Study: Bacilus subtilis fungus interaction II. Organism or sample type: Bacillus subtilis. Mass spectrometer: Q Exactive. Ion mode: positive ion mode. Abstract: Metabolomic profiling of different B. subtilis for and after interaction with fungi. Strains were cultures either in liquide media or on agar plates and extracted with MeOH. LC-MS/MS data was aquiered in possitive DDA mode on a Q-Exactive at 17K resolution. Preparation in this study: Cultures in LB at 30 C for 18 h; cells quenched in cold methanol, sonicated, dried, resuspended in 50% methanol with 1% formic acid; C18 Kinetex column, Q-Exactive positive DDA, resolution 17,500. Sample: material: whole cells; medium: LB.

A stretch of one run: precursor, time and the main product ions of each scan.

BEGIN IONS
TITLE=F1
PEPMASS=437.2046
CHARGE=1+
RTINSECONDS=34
83.061 3
86.097 27
95.060 3
110.071 100
112.087 2
116.071 2
136.076 3
156.077 84
157.134 3
203.103 12
235.119 12
253.129 9
269.160 3
304.176 10
322.187 15
391.208 3
419.202 3
437.211 53
END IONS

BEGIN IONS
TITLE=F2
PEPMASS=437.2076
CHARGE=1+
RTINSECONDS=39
83.061 3
86.097 26
93.045 2
95.060 3
110.071 100
136.076 2
156.077 94
203.103 9
235.120 7
253.130 4
269.160 3
290.145 3
304.176 7
322.188 11
391.209 4
419.203 4
437.213 65
END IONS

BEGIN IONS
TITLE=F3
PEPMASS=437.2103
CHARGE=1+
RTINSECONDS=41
86.097 29
93.045 2
95.061 3
110.071 92
156.077 100
203.103 4
235.120 2
269.161 3
304.177 2
322.188 3
391.210 4
419.203 4
437.214 70
END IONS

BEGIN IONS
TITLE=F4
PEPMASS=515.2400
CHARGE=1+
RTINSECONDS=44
84.081 4
86.097 4
101.071 3
127.087 15
129.103 5
130.050 3
141.102 5
147.076 6
148.061 3
155.082 34
169.097 6
186.124 15
205.082 9
214.119 4
244.129 17
284.124 3
301.150 13
302.134 100
END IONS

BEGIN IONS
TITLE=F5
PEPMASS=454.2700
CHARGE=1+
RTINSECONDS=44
84.081 10
110.072 2
129.102 32
169.134 6
180.077 11
183.150 3
215.139 100
222.124 4
240.135 11
244.165 2
254.150 3
337.187 4
341.218 3
454.265 29
END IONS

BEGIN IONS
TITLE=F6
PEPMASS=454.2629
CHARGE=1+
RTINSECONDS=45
84.081 9
110.072 2
129.102 31
169.134 5
180.077 14
183.149 3
211.144 3
215.139 100
222.124 3
240.135 12
254.151 3
309.192 3
337.186 4
341.218 3
454.264 29
END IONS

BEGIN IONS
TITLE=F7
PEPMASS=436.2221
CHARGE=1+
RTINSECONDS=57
86.097 10
110.071 100
155.093 27
186.087 8
211.106 8
248.114 10
249.098 24
266.125 34
287.125 11
288.109 28
299.171 6
305.135 21
308.158 15
323.146 26
391.196 15
408.236 22
419.192 7
436.219 61
END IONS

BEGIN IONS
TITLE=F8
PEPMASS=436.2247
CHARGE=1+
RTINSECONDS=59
86.097 9
110.071 100
155.093 26
186.087 7
221.104 5
248.114 11
249.098 24
260.114 5
266.125 36
287.125 11
288.109 28
299.171 6
305.135 24
308.157 10
323.146 24
391.196 10
408.236 21
436.221 44
END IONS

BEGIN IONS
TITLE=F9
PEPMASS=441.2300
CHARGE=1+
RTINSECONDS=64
84.044 4
116.071 31
169.134 100
181.097 5
197.129 58
201.124 4
209.092 8
227.103 79
229.119 6
245.113 8
298.176 3
308.160 2
326.171 47
441.235 18
END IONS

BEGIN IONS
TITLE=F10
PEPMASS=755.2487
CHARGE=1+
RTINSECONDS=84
139.087 48
167.082 60
199.108 36
209.056 17
227.067 10
227.103 58
229.118 23
250.117 16
278.114 17
296.124 100
326.172 20
344.182 42
347.136 16
365.146 68
393.141 28
413.204 63
494.186 10
522.185 35
END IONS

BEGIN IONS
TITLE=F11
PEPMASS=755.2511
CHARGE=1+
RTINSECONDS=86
139.087 32
167.082 49
183.113 12
199.108 35
209.056 15
227.103 53
229.118 19
250.119 15
278.114 12
296.088 12
296.123 100
326.171 14
344.182 40
365.146 50
393.141 27
413.204 61
522.183 39
639.260 20
END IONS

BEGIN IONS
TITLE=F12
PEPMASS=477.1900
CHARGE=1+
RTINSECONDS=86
84.081 3
110.071 9
138.053 10
140.068 4
150.055 12
151.063 14
157.097 5
168.066 5
214.053 15
229.155 53
235.069 13
237.121 34
249.090 18
263.064 16
281.074 11
299.092 6
378.128 38
477.195 100
END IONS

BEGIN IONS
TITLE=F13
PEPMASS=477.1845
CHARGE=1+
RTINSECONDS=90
101.071 6
110.071 18
124.040 6
138.053 17
140.068 8
150.055 27
151.063 27
157.097 12
168.066 12
214.053 31
229.155 100
235.069 21
237.121 57
249.090 27
263.064 24
281.074 21
299.091 17
378.128 64
END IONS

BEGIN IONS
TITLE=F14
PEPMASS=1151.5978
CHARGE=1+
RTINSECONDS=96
110.071 50
155.093 27
166.061 13
207.124 8
208.108 4
217.120 14
221.104 6
235.119 100
248.114 7
249.098 20
252.146 6
266.125 23
276.109 7
314.170 23
345.168 4
363.178 22
628.293 3
1151.601 13
END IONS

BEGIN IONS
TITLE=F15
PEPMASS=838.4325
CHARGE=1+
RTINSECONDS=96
110.071 62
155.093 30
166.061 11
207.124 9
221.104 6
235.119 100
248.114 9
249.098 20
252.146 6
266.125 31
276.109 8
339.203 6
363.178 29
391.174 7
573.316 18
628.296 8
810.438 6
838.433 31
END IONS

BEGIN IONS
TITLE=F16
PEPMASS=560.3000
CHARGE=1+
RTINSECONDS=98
84.081 2
86.097 13
102.055 2
129.102 2
140.071 4
168.066 4
185.092 3
199.108 4
203.103 20
217.119 100
231.098 33
330.203 4
344.183 3
END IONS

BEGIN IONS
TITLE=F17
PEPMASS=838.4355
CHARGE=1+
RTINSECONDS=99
110.071 57
155.093 29
166.061 11
207.124 8
209.092 6
235.119 100
248.114 8
249.098 19
266.125 30
276.109 7
339.204 6
345.167 6
363.178 30
391.173 6
573.315 17
628.295 9
810.438 7
838.433 34
END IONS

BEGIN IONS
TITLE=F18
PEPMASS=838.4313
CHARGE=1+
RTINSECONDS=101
110.071 56
155.093 33
166.062 12
207.124 9
209.092 6
221.104 7
235.119 100
248.115 9
249.098 20
266.125 33
276.109 8
322.177 6
363.178 32
391.173 7
573.314 17
628.295 7
810.431 6
838.434 29
END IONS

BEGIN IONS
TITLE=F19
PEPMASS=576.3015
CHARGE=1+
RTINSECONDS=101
120.048 47
130.086 7
148.043 9
155.082 10
181.097 11
185.092 16
217.119 8
229.155 100
245.096 9
267.134 9
268.129 15
288.101 7
312.191 18
332.128 17
350.138 26
358.180 14
376.191 38
514.288 8
END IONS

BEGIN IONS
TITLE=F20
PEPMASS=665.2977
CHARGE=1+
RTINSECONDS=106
86.097 50
104.053 10
127.087 54
136.076 39
175.090 46
201.124 21
203.085 26
203.103 100
227.066 7
229.119 57
245.077 14
300.155 36
376.118 9
435.224 15
447.155 19
463.220 7
532.246 7
560.239 11
END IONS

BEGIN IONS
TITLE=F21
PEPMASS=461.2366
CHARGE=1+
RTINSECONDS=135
86.097 6
110.071 100
138.066 7
166.061 3
178.134 22
183.149 6
206.129 7
211.144 4
223.156 56
229.155 8
234.125 3
251.150 74
319.213 4
330.193 3
348.203 5
392.230 3
433.293 6
END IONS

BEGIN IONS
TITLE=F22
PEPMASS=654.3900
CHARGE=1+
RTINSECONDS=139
86.097 22
98.060 5
126.055 8
167.118 3
183.149 22
195.113 7
200.140 14
211.144 19
215.139 4
228.135 5
233.150 4
244.129 4
308.196 11
312.190 5
325.188 4
330.203 13
409.245 3
427.256 100
END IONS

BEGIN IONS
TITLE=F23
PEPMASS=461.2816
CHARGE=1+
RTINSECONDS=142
86.097 7
110.071 100
138.053 14
138.066 7
154.084 3
166.061 3
178.134 25
183.149 6
206.129 7
211.144 4
223.156 60
233.124 4
235.106 7
251.153 61
319.213 4
330.193 3
348.190 68
433.293 4
END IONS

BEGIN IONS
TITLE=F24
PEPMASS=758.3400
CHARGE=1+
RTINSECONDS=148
86.096 4
120.081 10
141.102 6
159.092 10
169.097 9
171.149 12
199.144 11
217.134 21
245.113 100
270.182 3
294.124 4
316.166 5
392.183 4
489.234 22
514.301 5
560.271 5
END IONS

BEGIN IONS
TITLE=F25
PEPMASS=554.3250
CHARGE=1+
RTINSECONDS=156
86.097 9
98.060 5
116.071 2
126.055 7
183.149 3
195.113 4
200.140 7
201.124 8
201.143 4
213.124 2
217.119 2
228.135 2
229.118 3
229.155 78
230.158 19
326.208 100
327.211 43
554.327 3
END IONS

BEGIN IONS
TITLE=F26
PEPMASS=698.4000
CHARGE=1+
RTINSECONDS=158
86.097 27
155.081 56
183.149 77
211.144 32
217.133 25
226.119 15
240.170 12
244.129 13
245.129 14
252.135 23
268.166 15
300.191 31
337.223 37
357.213 11
365.219 18
454.266 100
601.345 11
698.404 85
END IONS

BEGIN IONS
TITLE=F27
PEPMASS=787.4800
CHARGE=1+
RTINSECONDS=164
86.097 6
110.071 6
117.880 3
129.102 3
138.054 4
158.869 3
183.150 7
226.119 6
409.236 4
492.598 4
516.351 16
530.294 4
638.331 4
659.408 13
742.450 5
787.473 100
END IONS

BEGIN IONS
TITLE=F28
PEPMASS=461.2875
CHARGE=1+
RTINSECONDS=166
83.061 2
86.097 5
110.071 100
138.066 8
166.061 3
178.134 24
183.149 6
206.129 8
211.144 4
223.156 61
234.124 3
251.150 73
319.213 4
330.192 3
348.203 3
392.230 2
433.293 4
461.287 10
END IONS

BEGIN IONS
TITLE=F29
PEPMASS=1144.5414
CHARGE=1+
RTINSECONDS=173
159.050 9
296.098 8
297.065 5
315.677 4
347.206 6
359.207 7
369.187 32
484.215 18
501.250 7
523.262 17
638.281 4
865.463 7
875.909 5
1029.495 6
1144.544 100
END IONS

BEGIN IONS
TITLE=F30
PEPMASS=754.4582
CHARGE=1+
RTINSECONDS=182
86.097 5
98.060 3
120.081 3
126.055 4
169.134 26
197.128 44
217.133 3
263.139 48
273.750 3
296.198 31
360.193 100
395.265 4
754.453 5
END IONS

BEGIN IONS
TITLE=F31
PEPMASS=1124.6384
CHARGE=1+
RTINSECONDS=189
98.060 20
120.081 100
126.055 23
167.118 13
195.113 19
217.134 56
227.103 14
229.117 15
245.129 50
342.182 53
344.181 15
427.272 23
454.235 14
455.266 34
472.294 20
583.325 35
781.466 30
926.501 45
END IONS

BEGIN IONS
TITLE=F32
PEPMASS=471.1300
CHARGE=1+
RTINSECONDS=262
98.975 65
116.986 38
124.991 19
134.997 14
143.002 100
161.012 79
185.012 75
203.023 22
237.044 21
245.049 13
251.059 9
263.059 26
281.069 16
351.076 14
425.128 36
443.138 66
461.152 10
471.133 78
END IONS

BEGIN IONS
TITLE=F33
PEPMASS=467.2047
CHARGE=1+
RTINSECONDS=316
83.049 2
114.960 2
150.127 2
159.021 3
166.931 2
197.777 2
198.965 37
215.085 4
223.799 2
242.955 16
311.090 19
355.081 36
393.025 2
467.206 100
END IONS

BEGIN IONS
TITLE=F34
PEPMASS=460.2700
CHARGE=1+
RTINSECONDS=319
124.035 2
128.863 2
140.876 2
215.181 3
288.119 10
348.141 4
400.247 17
460.267 100
END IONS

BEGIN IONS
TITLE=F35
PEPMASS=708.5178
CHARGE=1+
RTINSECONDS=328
81.070 3
95.086 11
124.938 4
167.980 22
185.989 4
287.195 9
299.258 3
327.078 12
341.268 37
383.142 30
401.207 6
423.190 4
439.203 49
466.231 5
495.266 100
551.328 55
607.392 51
663.456 39
END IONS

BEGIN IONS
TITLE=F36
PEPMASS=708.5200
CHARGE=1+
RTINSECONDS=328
95.086 5
124.937 5
167.980 21
185.991 6
299.258 7
327.078 7
341.269 62
369.302 5
383.141 37
401.208 7
423.188 14
439.204 70
466.231 6
495.266 100
551.329 74
567.500 6
607.392 87
663.455 62
END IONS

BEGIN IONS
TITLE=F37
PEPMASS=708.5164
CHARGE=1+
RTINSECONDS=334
95.085 4
124.938 2
167.980 9
185.990 2
327.077 10
341.269 21
383.141 26
401.207 4
423.189 2
439.204 52
495.266 100
551.329 53
567.500 2
607.393 54
663.454 45
END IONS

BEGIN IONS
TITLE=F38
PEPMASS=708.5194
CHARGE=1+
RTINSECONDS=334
167.980 10
327.078 10
341.269 17
383.141 31
401.209 5
439.204 55
495.266 100
551.330 56
607.293 2
607.392 57
663.455 35
END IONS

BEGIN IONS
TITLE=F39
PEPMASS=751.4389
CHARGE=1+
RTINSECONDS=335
80.050 2
127.860 3
161.999 3
198.975 16
219.174 11
235.258 3
324.690 3
333.907 3
387.666 4
643.958 3
751.441 100
END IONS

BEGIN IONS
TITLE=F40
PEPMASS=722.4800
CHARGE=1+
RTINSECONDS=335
91.931 2
124.938 8
142.948 1
167.980 24
176.994 2
185.990 7
226.022 1
287.198 1
301.212 4
401.206 12
415.223 4
423.189 6
423.330 1
437.206 4
466.232 6
575.679 1
679.429 1
722.472 100
END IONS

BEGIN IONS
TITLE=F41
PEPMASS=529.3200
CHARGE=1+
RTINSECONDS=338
120.888 3
156.066 10
202.071 3
274.105 27
315.199 3
333.141 5
334.126 18
358.237 4
386.230 33
389.223 3
402.259 4
408.839 3
418.257 12
441.309 3
445.267 9
446.252 16
485.336 17
529.319 100
END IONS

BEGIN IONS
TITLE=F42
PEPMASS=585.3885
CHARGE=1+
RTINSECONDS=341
153.055 4
171.065 16
189.114 3
205.170 11
227.127 3
237.110 4
271.181 5
289.191 7
293.172 5
309.130 4
317.186 12
335.196 18
361.236 7
413.240 4
421.257 100
473.262 4
525.367 4
585.388 77
END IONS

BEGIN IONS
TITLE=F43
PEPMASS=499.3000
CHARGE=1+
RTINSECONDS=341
335.220 16
335.254 1
387.226 8
499.302 100
END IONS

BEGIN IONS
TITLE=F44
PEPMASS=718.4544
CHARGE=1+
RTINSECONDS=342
81.070 2
95.085 1
157.885 1
195.003 47
196.006 2
242.154 1
260.166 1
270.150 1
288.158 2
374.158 5
388.225 1
434.178 4
486.282 7
524.478 4
546.306 10
598.406 8
658.431 19
718.451 100
END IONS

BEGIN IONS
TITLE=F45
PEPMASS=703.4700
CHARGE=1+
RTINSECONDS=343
195.004 5
249.160 17
277.155 16
295.164 6
337.175 13
449.303 5
487.316 4
621.446 4
643.428 51
703.462 100
END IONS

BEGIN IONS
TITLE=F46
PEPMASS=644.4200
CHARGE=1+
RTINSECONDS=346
91.928 2
100.049 2
141.940 2
157.937 2
235.131 2
238.204 2
293.172 9
356.412 2
360.144 6
472.267 12
496.752 2
532.292 4
584.393 19
644.415 100
END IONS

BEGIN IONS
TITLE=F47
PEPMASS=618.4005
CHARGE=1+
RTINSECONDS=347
151.074 6
164.109 4
202.125 4
208.133 23
237.110 29
248.128 8
250.143 27
266.141 4
279.157 5
293.174 17
294.134 38
305.172 5
312.145 13
335.220 17
365.193 17
421.257 29
477.323 4
618.398 100
END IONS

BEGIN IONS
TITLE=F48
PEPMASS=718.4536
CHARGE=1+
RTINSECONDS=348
91.927 4
195.003 36
196.005 4
242.153 6
270.148 15
274.144 6
288.159 18
289.144 3
292.155 20
310.166 4
316.154 11
334.164 16
352.174 6
402.974 4
562.559 4
598.411 6
658.432 16
718.451 100
END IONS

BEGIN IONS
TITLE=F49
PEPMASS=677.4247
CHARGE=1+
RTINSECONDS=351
91.928 1
187.076 1
189.091 1
205.086 1
207.102 1
233.082 2
251.092 1
261.075 1
279.086 4
297.097 3
393.152 5
505.277 17
505.347 1
547.286 1
561.340 1
565.300 4
617.403 23
677.425 100
END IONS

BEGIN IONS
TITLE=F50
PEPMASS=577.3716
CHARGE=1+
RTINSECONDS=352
91.926 3
313.268 3
347.872 3
353.123 6
394.991 3
465.246 19
465.341 3
528.379 4
577.373 100
END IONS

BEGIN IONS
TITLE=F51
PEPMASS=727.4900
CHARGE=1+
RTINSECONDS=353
139.957 4
153.055 6
171.065 7
261.135 6
276.121 9
288.196 8
297.195 9
299.213 8
315.209 22
343.204 42
361.213 68
377.428 5
388.247 100
417.300 8
477.318 22
533.666 7
555.345 7
727.486 92
END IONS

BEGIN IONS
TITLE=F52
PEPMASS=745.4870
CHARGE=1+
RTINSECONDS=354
91.928 2
231.151 3
249.160 10
277.155 28
282.147 2
295.164 12
305.150 2
318.171 3
319.173 3
337.184 3
379.226 15
491.349 8
529.361 3
551.369 3
573.347 3
663.496 14
685.479 38
745.491 100
END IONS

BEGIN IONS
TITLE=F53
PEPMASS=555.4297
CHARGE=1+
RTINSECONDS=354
91.926 4
225.834 4
236.129 40
254.140 37
331.163 47
391.283 82
391.331 8
439.852 4
443.288 100
444.449 4
END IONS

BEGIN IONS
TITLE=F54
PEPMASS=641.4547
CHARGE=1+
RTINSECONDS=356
127.112 5
171.065 10
171.827 5
210.117 5
243.279 5
335.196 12
365.188 7
477.320 100
512.227 5
581.300 6
641.457 61
END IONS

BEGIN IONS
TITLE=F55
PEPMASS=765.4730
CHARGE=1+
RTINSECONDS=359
91.927 5
201.091 6
215.233 5
219.102 12
237.112 9
247.097 27
265.107 61
269.073 6
283.117 49
339.182 6
521.396 12
612.102 6
765.474 100
END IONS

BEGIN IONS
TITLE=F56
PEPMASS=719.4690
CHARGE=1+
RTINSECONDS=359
91.928 29
102.935 4
195.003 7
201.060 4
341.943 6
547.324 7
658.849 5
659.450 17
719.470 100
END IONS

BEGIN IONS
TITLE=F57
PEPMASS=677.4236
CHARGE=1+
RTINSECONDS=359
187.076 5
189.091 5
191.070 11
193.086 6
205.086 5
209.081 5
215.071 7
219.066 9
233.081 16
237.076 21
251.092 7
255.087 7
261.076 8
279.086 22
297.097 11
505.275 5
617.404 14
677.424 100
END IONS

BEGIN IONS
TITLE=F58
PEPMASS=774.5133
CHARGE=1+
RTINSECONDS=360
242.154 4
260.165 9
261.149 2
270.148 6
288.159 11
306.170 6
316.154 4
334.165 10
352.176 3
430.221 3
490.241 2
519.294 2
542.343 3
602.367 6
654.472 2
662.387 2
714.492 13
774.513 100
END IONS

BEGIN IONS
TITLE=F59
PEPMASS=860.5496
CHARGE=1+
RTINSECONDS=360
91.926 6
268.170 30
286.180 28
296.164 34
314.174 65
324.160 10
332.186 27
342.171 23
360.182 26
378.194 11
740.507 10
800.528 33
860.552 100
END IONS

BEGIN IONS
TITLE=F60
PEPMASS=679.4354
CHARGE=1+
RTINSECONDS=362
91.930 6
95.086 6
111.117 4
135.923 5
149.096 6
193.086 8
211.097 11
221.082 20
239.092 100
257.102 8
333.802 5
369.931 6
414.404 5
538.489 22
679.440 89
END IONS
